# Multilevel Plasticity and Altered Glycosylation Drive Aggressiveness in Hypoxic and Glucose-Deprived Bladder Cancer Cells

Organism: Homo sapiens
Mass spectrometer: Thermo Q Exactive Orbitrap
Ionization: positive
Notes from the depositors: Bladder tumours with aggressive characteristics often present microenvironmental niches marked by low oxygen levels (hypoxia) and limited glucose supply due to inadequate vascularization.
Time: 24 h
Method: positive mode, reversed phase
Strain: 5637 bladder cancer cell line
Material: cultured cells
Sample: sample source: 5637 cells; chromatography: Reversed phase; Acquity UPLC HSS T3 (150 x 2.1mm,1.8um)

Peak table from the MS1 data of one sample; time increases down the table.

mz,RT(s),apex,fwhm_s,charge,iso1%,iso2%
101.0796,457,4.9e4,24,-,-,-
385.7539,458,2.1e5,109,-,-,-
440.3733,458,1.5e5,8,-,-,-
412.7773,458,1.3e5,107,-,-,-
225.1095,458,8.7e4,124,-,-,-
356.3520,458,7.4e4,5,-,-,-
147.0917,458,6.2e4,73,-,-,-
401.8740,458,6.2e4,19,-,-,-
232.9282,458,5.0e4,10,-,-,-
125.9913,458,5.0e4,35,-,-,-
103.0951,458,4.4e4,10,-,-,-
325.2372,459,9.9e4,7,-,-,-
385.9022,459,6.7e4,63,-,-,-
103.9560,459,5.6e4,33,-,-,-
263.2004,461,9.8e4,6,-,-,-
136.0042,461,8.5e4,21,-,-,-
408.3235,461,7.1e4,8,-,-,-
117.0913,461,5.6e4,22,-,-,-
251.1264,461,5.4e4,10,-,-,-
251.2005,461,5.2e4,12,-,-,-
183.1381,461,4.1e4,9,-,-,-
280.9931,462,1.8e5,186,-,-,-
313.9608,462,8.6e4,112,-,-,-
271.1150,462,7.6e4,17,-,-,-
154.1227,462,5.7e4,25,-,-,-
81.0536,462,5.5e4,62,-,-,-
175.0814,462,4.9e4,13,-,-,-
127.0754,463,1.0e5,7,-,-,-
136.0385,463,8.9e4,30,-,-,-
413.2660,463,8.3e4,124,-,-,-
211.1330,463,7.1e4,124,-,-,-
255.1954,463,6.7e4,5,-,-,-
165.0675,463,4.6e4,9,-,-,-
155.5049,464,5.1e4,9,-,-,-
223.1693,464,5.0e4,21,-,-,-
229.8931,464,4.5e4,8,-,-,-
149.0172,464,4.0e4,40,-,-,-
454.2928,466,1.4e5,8,-,-,-
324.2168,466,7.7e4,108,-,-,-
164.1264,466,7.1e4,183,-,-,-
